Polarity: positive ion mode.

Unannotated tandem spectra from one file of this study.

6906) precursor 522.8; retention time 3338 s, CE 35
432.0 20
448.9 20
452.7 36
457.6 19
478.6 74
496.4 49
497.7 25
504.0 74
505.1 69
506.2 53
507.2 29
507.9 20
510.4 46
511.3 32
513.0 84
514.1 100
516.1 25
522.9 26

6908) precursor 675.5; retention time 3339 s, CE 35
274.3 39
345.3 17
353.1 17
460.4 17
528.9 12
610.8 15
611.6 11
615.6 11
631.2 12
632.5 12
633.6 64
656.6 24
657.4 73
658.1 37
660.0 13
661.4 35
662.1 100
665.7 29

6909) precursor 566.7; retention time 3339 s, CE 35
494.8 11
496.3 10
500.1 12
505.8 24
509.0 13
521.8 10
523.1 26
524.1 13
548.3 38
549.3 50
550.4 16
551.3 35
552.1 15
554.2 33
554.9 44
556.8 25
557.6 100
566.8 16

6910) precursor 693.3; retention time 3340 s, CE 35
215.9 9
600.7 9
620.5 7
628.4 8
629.6 10
631.4 9
635.4 10
648.4 20
649.3 13
674.7 30
675.3 61
676.4 33
677.3 20
678.7 23
679.7 100
680.7 27
682.9 16
684.1 39

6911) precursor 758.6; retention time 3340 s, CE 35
353.2 18
467.3 17
468.4 15
475.3 28
485.2 36
516.4 19
573.4 45
629.8 40
664.5 20
673.4 88
674.2 16
677.5 23
684.7 22
694.2 25
739.8 19
740.8 66
744.7 29
749.4 100

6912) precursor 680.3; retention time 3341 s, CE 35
228.0 11
328.2 15
329.3 18
343.2 52
346.2 37
411.3 14
428.3 19
439.4 12
456.3 46
457.3 31
474.4 100
585.4 38
587.5 63
659.6 11
661.9 55
662.6 20
670.4 30
671.0 34

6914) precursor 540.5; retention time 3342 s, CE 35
274.2 35
450.4 40
456.6 36
460.6 18
468.7 17
472.9 20
473.9 28
474.8 16
497.9 22
521.9 27
522.7 24
523.8 17
524.7 41
525.9 27
528.3 30
529.1 47
530.0 52
531.0 100

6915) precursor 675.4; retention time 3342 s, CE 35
240.2 10
274.2 32
345.2 17
353.2 14
460.4 18
528.7 12
608.4 12
611.2 21
629.6 12
630.7 15
633.3 49
634.0 26
656.7 24
657.6 90
658.6 12
661.1 25
662.0 100
665.9 19

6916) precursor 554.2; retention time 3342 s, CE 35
475.3 19
476.3 21
481.9 27
484.0 22
509.6 39
510.4 19
511.5 58
527.5 24
533.9 17
535.3 57
536.4 37
537.3 29
538.3 35
539.1 38
541.9 61
542.8 44
544.2 100
545.1 98

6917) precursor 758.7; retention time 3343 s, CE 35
353.2 16
354.3 12
450.0 11
467.3 15
468.5 16
475.3 26
485.2 24
516.3 17
573.4 30
629.9 13
641.4 12
664.7 12
673.5 74
674.3 9
677.7 14
740.3 20
741.0 24
749.5 100

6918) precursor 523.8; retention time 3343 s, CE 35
322.6 18
408.9 16
440.4 34
447.2 55
448.4 38
449.7 20
451.9 17
454.0 100
454.9 29
465.3 19
479.8 18
505.2 37
506.2 35
507.5 22
508.6 26
511.4 44
512.2 37
514.5 51

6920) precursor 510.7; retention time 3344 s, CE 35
279.3 10
362.2 13
395.3 11
426.3 7
433.9 7
438.1 7
466.4 10
467.3 11
492.0 14
493.1 12
493.9 8
495.0 32
496.8 8
498.0 11
498.7 100
500.6 43
501.6 8
502.5 7

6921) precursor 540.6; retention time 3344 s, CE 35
274.3 100
431.9 27
450.1 68
455.5 33
456.3 80
460.3 44
473.6 95
479.1 26
479.9 34
497.9 33
522.5 26
523.9 24
524.7 42
525.9 44
528.5 73
529.4 75
530.1 38
531.1 39

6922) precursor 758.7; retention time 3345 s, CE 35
353.4 5
354.2 4
422.2 5
467.3 7
468.3 4
475.4 9
485.3 10
516.1 5
573.6 10
630.1 6
641.4 10
642.6 6
664.6 7
673.6 27
677.6 5
740.7 21
741.6 4
749.5 100

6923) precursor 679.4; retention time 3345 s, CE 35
228.0 14
328.3 13
343.2 65
346.2 38
411.3 17
428.4 19
456.4 51
457.3 30
474.4 100
568.2 14
585.4 45
587.6 78
658.5 75
661.6 33
662.2 54
664.0 16
665.6 58
670.1 40

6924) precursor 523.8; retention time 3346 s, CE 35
329.8 59
433.3 30
447.1 97
448.3 45
451.4 30
453.1 40
454.2 100
455.3 37
456.1 54
480.0 33
505.3 52
506.3 48
507.4 39
508.3 28
511.5 76
512.1 51
513.5 48
515.2 32

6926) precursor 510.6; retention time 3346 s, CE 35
279.3 68
392.0 16
436.2 18
437.2 18
441.8 29
449.6 25
450.6 19
452.6 27
468.3 34
469.1 18
492.5 59
493.2 18
494.7 29
495.4 37
498.5 100
499.5 25
500.5 36
501.8 29

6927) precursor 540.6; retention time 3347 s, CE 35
274.2 48
432.8 27
450.2 52
455.4 23
456.4 33
460.3 31
467.2 27
473.3 37
479.2 31
480.2 23
497.6 41
523.1 30
524.1 43
524.9 27
528.2 64
529.3 59
530.4 100
531.2 42

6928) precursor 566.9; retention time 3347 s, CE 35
505.6 38
509.1 40
522.1 38
523.0 66
525.4 38
526.6 34
540.2 36
546.3 35
548.4 81
549.3 58
550.1 43
551.1 81
552.1 43
554.6 94
555.8 77
557.0 39
557.7 100
558.7 40

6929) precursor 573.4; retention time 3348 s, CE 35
498.9 23
500.0 26
503.4 23
514.9 30
515.7 28
529.7 50
552.9 26
555.1 53
556.2 50
557.3 44
558.2 51
559.0 23
561.2 95
563.0 40
563.8 100
564.7 78
566.8 35
573.2 22

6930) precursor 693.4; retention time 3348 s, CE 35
612.0 7
618.5 7
619.6 8
620.9 6
628.6 11
635.5 7
648.3 10
673.2 7
674.8 22
675.5 38
676.8 20
677.5 23
679.0 6
679.8 100
680.6 20
681.5 12
683.5 11
684.3 21

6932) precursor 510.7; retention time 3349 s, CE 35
260.3 3
279.1 9
280.1 3
331.3 5
362.2 14
371.0 4
395.4 6
426.3 11
450.1 3
451.7 4
467.2 6
492.9 9
494.9 30
497.3 8
498.7 100
499.6 5
500.7 38
501.9 9

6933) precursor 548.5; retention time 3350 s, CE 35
477.0 52
482.3 24
487.1 32
491.3 21
492.6 24
504.0 49
505.0 35
522.6 31
528.2 28
530.0 69
531.8 40
532.7 32
534.0 39
536.1 100
537.2 30
538.7 88
539.5 48
548.7 26

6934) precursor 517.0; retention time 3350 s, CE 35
288.2 61
458.5 15
459.8 20
461.4 25
472.4 32
473.3 23
490.7 16
498.5 41
499.4 20
500.4 16
501.4 34
502.5 41
504.3 37
505.5 29
506.5 32
507.6 100
508.5 32
516.9 19

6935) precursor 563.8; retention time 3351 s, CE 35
491.6 23
492.3 17
500.8 25
503.5 18
504.5 23
505.2 36
519.2 22
520.0 33
521.2 24
545.1 50
546.2 50
547.6 74
548.6 38
551.7 52
553.5 26
554.6 100
555.7 26
564.1 32

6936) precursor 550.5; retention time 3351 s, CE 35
434.8 27
460.0 45
477.5 47
485.4 50
495.7 31
505.6 65
506.7 56
524.0 31
532.0 93
533.1 34
534.7 100
535.5 51
538.2 79
540.1 85
541.2 85
541.9 36
542.5 46
544.4 31

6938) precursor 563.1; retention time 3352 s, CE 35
494.0 10
499.3 10
501.0 17
519.1 11
520.3 17
521.2 10
536.1 11
543.2 11
544.4 15
545.3 35
545.9 12
547.2 40
548.1 16
550.6 14
551.2 39
552.6 35
553.5 50
554.1 100

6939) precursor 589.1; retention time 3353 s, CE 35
329.2 9
500.8 5
506.6 8
516.2 8
518.2 7
520.2 7
544.4 5
570.4 22
571.2 14
573.1 10
574.0 7
576.7 100
577.6 11
578.4 10
579.4 18
580.0 22
582.5 16
588.8 7

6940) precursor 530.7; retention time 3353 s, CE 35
457.4 11
460.5 8
473.2 12
485.6 11
486.4 18
503.5 8
511.9 10
513.0 24
514.3 21
515.7 18
518.1 17
518.7 12
519.7 8
520.7 29
521.5 100
522.6 13
523.8 9
530.8 14

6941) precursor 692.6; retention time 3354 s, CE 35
583.9 16
600.6 16
620.2 34
625.3 18
631.5 16
633.9 16
647.9 33
650.3 25
674.2 69
675.4 100
676.1 22
677.1 25
678.8 42
679.8 64
680.7 40
681.8 37
683.1 90
684.0 42

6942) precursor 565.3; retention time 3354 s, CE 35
498.3 33
500.6 27
504.9 26
508.7 51
520.7 70
521.9 38
538.4 34
539.5 34
546.8 33
547.6 51
548.7 53
549.7 57
550.8 26
552.7 45
553.6 30
555.1 89
555.9 100
557.1 63

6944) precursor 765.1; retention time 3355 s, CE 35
475.3 28
497.3 21
610.3 15
611.5 14
616.2 9
617.0 13
625.5 47
641.4 13
659.6 9
671.4 12
673.7 20
720.5 12
746.5 28
747.8 37
750.5 100
751.2 14
755.5 28
756.1 13

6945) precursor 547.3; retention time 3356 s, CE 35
474.1 30
474.8 35
489.1 30
490.2 49
502.9 52
503.8 26
504.9 32
506.1 37
528.7 41
529.5 100
530.3 29
531.2 43
532.3 38
534.5 52
535.3 41
536.6 47
537.9 67
538.7 59

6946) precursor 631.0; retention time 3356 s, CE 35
345.3 79
353.2 41
460.5 47
502.3 24
537.1 32
555.2 43
557.6 23
572.5 31
574.8 23
575.5 100
611.1 43
612.1 38
613.3 83
614.9 28
616.0 40
617.4 58
619.3 24
621.5 90

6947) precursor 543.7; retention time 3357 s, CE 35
470.7 35
475.5 33
482.3 49
484.9 56
498.9 35
499.9 69
500.8 34
501.7 31
516.6 37
517.7 42
525.4 100
526.4 46
527.4 93
531.0 84
531.9 50
532.8 84
533.9 70
534.9 71

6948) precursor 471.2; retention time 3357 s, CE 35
395.9 31
406.9 25
426.1 25
427.2 46
428.0 27
443.2 29
445.2 32
451.9 26
453.0 100
454.3 52
456.2 41
459.1 70
461.5 74
462.6 78
463.6 39
464.8 27
466.1 30
471.4 24

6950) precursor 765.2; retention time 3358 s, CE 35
475.4 20
497.2 10
610.3 9
611.2 10
616.5 10
625.6 29
659.6 10
671.3 13
673.5 13
720.5 9
746.5 10
747.3 22
748.0 16
749.2 9
750.6 100
753.0 8
755.4 19
756.3 13

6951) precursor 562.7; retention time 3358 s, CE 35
487.3 19
488.0 20
499.7 18
500.9 25
505.0 18
517.8 23
518.7 35
520.5 23
544.4 49
545.5 54
546.6 29
547.7 27
550.2 70
551.2 20
552.5 17
553.3 100
554.0 74
562.6 21

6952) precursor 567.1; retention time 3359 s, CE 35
496.3 19
508.7 24
509.4 19
522.3 22
523.6 24
524.6 18
540.4 31
548.7 69
549.5 37
550.6 44
551.6 48
554.5 29
555.1 41
556.0 30
557.6 100
558.8 29
559.4 17
567.0 28

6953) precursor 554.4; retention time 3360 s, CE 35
413.4 23
485.2 15
492.4 18
495.6 18
497.7 14
510.6 25
511.9 15
527.9 14
535.7 21
536.4 26
538.3 18
539.1 20
540.4 16
541.4 31
542.1 17
543.5 36
544.8 100
545.6 34

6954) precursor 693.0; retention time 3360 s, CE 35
543.6 14
581.7 13
607.7 18
615.8 16
620.5 17
627.1 14
628.7 37
631.3 16
633.3 20
648.6 33
672.7 33
674.1 51
675.3 100
676.7 51
679.3 89
680.2 69
683.3 39
684.2 67

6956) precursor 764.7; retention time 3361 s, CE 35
575.1 29
607.6 26
608.9 49
609.8 57
624.5 58
625.5 26
635.8 28
645.9 30
681.7 28
689.7 29
699.9 25
700.6 35
702.8 36
721.6 30
747.1 81
751.1 43
752.5 100
755.3 97

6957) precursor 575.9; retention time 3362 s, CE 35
345.4 8
346.4 1
387.9 2
433.1 3
460.4 6
461.2 16
462.2 3
501.0 48
516.0 2
556.4 1
557.6 3
558.5 100
560.3 5
563.3 2
564.0 5
565.5 2
566.3 2
567.0 2

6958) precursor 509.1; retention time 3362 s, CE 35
227.0 49
355.4 27
386.5 23
434.9 19
436.9 19
450.9 19
464.3 31
465.3 23
489.5 19
490.4 28
491.2 62
492.2 28
493.4 29
496.1 21
496.8 19
498.7 21
499.6 100
500.4 44

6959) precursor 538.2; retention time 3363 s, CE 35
422.9 17
474.1 16
477.2 15
478.4 14
493.1 19
494.1 20
494.9 29
511.6 16
518.2 17
519.1 19
520.1 48
522.2 41
523.1 18
525.0 13
526.0 57
527.2 26
528.6 100
529.7 44

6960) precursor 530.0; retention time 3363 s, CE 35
420.8 20
455.3 19
458.0 18
485.1 18
486.1 23
488.1 19
503.6 31
511.4 39
512.4 57
513.4 38
514.3 29
517.5 19
518.2 25
519.3 33
520.4 63
521.6 100
523.7 20
529.9 38

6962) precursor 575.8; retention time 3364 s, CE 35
345.2 29
433.1 5
434.6 8
460.4 21
461.3 18
500.9 61
515.2 5
516.3 5
534.3 4
557.6 16
558.3 100
559.0 11
559.9 8
561.0 5
563.6 17
565.4 10
566.3 14
567.0 4

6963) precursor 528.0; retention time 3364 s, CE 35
471.4 29
483.0 43
485.2 21
486.2 22
499.7 21
501.7 23
508.8 24
509.6 40
510.4 66
512.8 100
514.1 21
515.3 28
516.4 24
517.5 38
518.4 86
519.4 43
522.2 25
527.8 55

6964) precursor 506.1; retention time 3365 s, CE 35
331.4 30
353.9 25
362.4 38
395.9 34
417.8 28
433.9 30
447.0 42
462.0 40
480.6 23
487.5 39
488.2 100
489.5 27
490.4 37
493.5 85
494.2 36
496.2 44
497.1 89
498.2 36

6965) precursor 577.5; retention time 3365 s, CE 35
462.4 24
501.2 31
501.9 29
516.1 17
532.9 25
534.7 31
558.7 46
559.6 100
560.3 27
561.2 23
562.3 45
563.6 22
564.7 27
565.5 32
566.2 45
567.3 21
568.1 97
569.0 35

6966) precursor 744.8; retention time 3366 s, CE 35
654.2 44
665.2 26
670.4 40
672.4 50
675.6 24
683.1 29
687.1 45
700.2 92
701.2 32
724.6 32
726.4 70
727.4 100
728.2 46
729.3 36
730.3 31
731.7 23
732.7 62
735.3 41

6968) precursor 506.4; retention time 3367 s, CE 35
330.3 43
353.9 43
362.7 34
418.0 34
433.7 29
446.3 29
461.6 57
463.0 71
465.2 36
487.6 31
488.3 82
490.3 66
491.8 42
494.0 80
494.7 33
495.7 44
496.6 53
497.5 100

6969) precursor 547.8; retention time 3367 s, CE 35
475.6 29
489.4 39
503.5 73
504.5 40
506.0 26
511.7 32
522.1 30
529.3 88
530.3 100
531.3 56
532.4 74
535.1 74
536.1 40
537.6 73
538.4 57
539.2 31
540.4 36
547.9 57

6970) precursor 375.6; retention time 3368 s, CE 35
246.8 38
264.5 44
303.9 33
319.1 34
330.8 100
331.9 100
333.2 38
348.8 39
349.6 38
351.7 49
357.0 83
358.0 39
363.4 33
365.0 31
366.3 53
369.1 45
369.9 40
375.9 42

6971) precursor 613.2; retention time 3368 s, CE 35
538.9 56
540.2 44
541.5 70
548.5 32
549.8 32
553.5 33
554.5 39
563.2 28
568.2 28
569.3 46
571.4 53
595.0 100
596.0 37
597.1 64
600.8 82
602.5 31
603.7 85
604.4 68

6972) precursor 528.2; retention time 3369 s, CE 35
453.6 33
455.8 35
470.1 21
483.6 37
484.9 24
501.5 32
509.2 31
510.3 58
512.5 41
513.3 39
514.5 24
515.4 21
516.5 30
517.4 30
518.2 36
519.0 100
519.7 20
521.7 20

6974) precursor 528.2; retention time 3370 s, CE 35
421.1 29
453.3 23
454.0 25
467.2 34
471.5 47
483.2 36
483.9 35
484.9 43
499.6 25
502.6 49
507.8 32
510.4 78
512.0 60
513.0 100
516.0 66
517.8 77
518.7 67
519.6 54

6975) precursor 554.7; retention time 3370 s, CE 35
413.3 22
467.9 12
485.4 15
490.2 17
496.4 30
510.2 14
511.0 22
511.9 21
528.9 13
536.4 30
537.3 22
538.3 37
539.3 33
543.1 26
544.4 36
545.4 100
546.6 14
554.9 20

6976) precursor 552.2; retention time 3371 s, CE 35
445.5 24
479.5 43
486.3 25
491.1 29
509.5 34
525.9 38
531.8 27
533.5 56
534.3 40
535.1 54
536.0 61
536.9 32
538.8 36
540.0 72
541.9 70
543.0 100
544.0 24
545.2 28

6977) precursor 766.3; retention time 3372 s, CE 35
475.3 20
476.4 27
618.0 18
680.4 46
683.7 19
691.7 35
703.3 19
711.6 24
721.9 31
722.7 18
747.6 41
748.2 100
749.0 39
752.6 48
754.4 29
756.6 47
757.6 37
766.3 34
